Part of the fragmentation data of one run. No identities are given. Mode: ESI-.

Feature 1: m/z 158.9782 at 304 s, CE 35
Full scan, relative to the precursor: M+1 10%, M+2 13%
114.9939:100 131.0839:6

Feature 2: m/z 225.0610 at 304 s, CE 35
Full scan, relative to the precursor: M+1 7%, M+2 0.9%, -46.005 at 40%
179.0445:100

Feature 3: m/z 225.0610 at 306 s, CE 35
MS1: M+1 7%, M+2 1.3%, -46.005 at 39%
178.9750:100

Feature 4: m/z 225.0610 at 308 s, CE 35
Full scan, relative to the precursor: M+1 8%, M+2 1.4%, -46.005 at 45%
178.9420:100

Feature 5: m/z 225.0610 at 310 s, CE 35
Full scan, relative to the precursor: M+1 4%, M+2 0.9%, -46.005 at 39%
178.9655:100

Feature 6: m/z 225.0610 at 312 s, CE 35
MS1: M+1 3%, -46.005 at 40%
179.0063:100 207.0572:3

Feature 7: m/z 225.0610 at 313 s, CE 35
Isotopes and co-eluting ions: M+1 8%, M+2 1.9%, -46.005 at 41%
178.9621:100

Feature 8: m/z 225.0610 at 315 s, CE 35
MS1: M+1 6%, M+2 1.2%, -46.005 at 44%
179.0003:100

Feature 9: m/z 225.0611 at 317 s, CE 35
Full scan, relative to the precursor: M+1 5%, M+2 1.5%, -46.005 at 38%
179.0643:100

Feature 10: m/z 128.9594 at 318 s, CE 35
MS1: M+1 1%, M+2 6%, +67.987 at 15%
85.0357:100 100.8646:12 110.9639:14

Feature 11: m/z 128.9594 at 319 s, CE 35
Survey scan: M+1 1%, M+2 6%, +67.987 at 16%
57.1135:26 85.1344:100 96.8306:9 101.1949:14 111.4236:14

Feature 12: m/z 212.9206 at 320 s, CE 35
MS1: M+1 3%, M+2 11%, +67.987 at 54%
128.9147:100

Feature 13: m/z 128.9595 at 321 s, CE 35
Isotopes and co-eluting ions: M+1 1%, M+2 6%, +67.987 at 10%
57.0199:31 84.9745:100 101.1493:15

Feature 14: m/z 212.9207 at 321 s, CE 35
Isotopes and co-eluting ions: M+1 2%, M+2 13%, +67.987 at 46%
128.9536:100

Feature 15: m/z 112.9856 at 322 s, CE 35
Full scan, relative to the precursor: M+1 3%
69.1084:13 83.1906:5 85.0911:100 95.1507:29

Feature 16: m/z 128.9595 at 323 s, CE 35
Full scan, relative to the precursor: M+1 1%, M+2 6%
54.9936:50 85.0272:100 99.0520:64 111.1472:72

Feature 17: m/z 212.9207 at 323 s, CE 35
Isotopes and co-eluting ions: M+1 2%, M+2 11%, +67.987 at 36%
129.0363:100

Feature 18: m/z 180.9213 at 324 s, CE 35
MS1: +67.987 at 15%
96.9248:100 113.0131:2

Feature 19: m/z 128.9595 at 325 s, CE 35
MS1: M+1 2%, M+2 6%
55.1263:15 85.1098:100 101.2767:20

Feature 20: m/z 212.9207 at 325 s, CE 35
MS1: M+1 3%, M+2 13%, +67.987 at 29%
128.9082:100

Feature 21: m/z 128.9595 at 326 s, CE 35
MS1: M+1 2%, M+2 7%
57.0888:13 85.0215:100 101.1461:8

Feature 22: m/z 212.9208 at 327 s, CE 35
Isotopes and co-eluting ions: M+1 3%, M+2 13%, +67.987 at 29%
128.8971:100

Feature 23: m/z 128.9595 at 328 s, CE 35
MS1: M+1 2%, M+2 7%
83.0634:48 85.1960:100

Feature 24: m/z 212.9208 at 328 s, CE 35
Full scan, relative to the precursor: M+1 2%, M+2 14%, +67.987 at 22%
128.9527:100

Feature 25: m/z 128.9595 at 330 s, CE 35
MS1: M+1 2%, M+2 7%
85.0002:100

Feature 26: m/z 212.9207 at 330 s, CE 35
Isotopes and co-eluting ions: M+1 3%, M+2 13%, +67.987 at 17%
128.9375:100

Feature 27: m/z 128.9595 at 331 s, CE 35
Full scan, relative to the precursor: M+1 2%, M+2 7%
57.0911:25 84.9620:100

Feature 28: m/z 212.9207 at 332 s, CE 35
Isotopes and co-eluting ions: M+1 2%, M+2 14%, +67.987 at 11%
128.9585:100

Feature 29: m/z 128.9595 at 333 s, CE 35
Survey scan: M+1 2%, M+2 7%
54.9924:100 111.1521:90

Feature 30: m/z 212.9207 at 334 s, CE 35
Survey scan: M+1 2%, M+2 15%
128.9454:100

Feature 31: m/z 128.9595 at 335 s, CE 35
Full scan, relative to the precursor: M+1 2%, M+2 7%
57.1887:71 84.9891:74 101.0901:100 111.1061:22

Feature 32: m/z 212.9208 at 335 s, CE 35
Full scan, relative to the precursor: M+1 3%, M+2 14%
129.0193:100

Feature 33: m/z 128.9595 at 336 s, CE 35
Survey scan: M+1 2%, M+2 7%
57.2329:20 84.8989:100

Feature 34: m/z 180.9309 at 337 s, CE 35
96.9616:100

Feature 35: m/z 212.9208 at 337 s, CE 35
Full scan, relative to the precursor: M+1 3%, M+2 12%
129.0120:100 195.0614:6

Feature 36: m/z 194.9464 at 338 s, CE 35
97.0372:7 176.8950:100

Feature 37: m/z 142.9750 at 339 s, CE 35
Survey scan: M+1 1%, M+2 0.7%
96.9414:100

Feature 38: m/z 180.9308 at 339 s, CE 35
96.9434:100

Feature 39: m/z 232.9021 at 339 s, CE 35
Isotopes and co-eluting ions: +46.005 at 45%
96.9718:12 214.8997:100

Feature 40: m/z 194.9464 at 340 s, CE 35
97.0165:7 176.8830:100

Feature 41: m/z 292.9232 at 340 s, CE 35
177.0593:2 195.0288:100

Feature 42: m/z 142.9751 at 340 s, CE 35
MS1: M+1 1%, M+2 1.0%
96.9013:100

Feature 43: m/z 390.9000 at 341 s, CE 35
194.9902:3 292.7279:100

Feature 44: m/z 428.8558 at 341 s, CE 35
330.7633:100

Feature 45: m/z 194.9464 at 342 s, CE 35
97.0143:8 176.8923:100

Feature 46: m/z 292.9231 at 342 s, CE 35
194.9024:100

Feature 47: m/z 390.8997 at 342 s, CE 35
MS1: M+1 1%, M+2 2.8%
195.0398:4 292.7017:100

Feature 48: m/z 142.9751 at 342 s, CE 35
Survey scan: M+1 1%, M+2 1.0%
96.9667:100

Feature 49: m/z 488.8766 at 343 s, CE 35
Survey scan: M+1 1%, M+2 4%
194.9983:4 259.0816:5 292.8323:88 389.9940:100 470.6821:14

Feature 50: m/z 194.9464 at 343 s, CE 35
97.0148:7 176.8936:100

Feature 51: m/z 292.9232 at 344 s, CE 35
194.9117:100

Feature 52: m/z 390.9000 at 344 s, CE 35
195.1028:4 292.7502:100

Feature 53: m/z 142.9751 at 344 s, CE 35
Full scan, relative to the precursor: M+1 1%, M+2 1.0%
96.9257:100

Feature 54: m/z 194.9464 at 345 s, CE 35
97.0731:7 176.9402:100

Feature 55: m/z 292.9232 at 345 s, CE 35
194.8880:100

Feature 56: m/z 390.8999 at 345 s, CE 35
195.0799:5 292.2538:13 292.8844:100

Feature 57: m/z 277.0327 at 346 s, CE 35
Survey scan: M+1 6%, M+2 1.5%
78.9765:3 96.9214:100

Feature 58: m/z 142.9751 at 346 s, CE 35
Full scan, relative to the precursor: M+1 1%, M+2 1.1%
96.9565:100

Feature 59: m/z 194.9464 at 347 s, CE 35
97.0113:7 176.9266:100

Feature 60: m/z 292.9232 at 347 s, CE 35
194.8913:100

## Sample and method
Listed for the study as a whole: Jatropha curcas, blank sample
Mass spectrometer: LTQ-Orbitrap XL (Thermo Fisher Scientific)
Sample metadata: isolate: KDRI2022_SE15_JC0003; tissue: fruit; organism: Jatropha curcas; dev stage: stage 3
Dataset: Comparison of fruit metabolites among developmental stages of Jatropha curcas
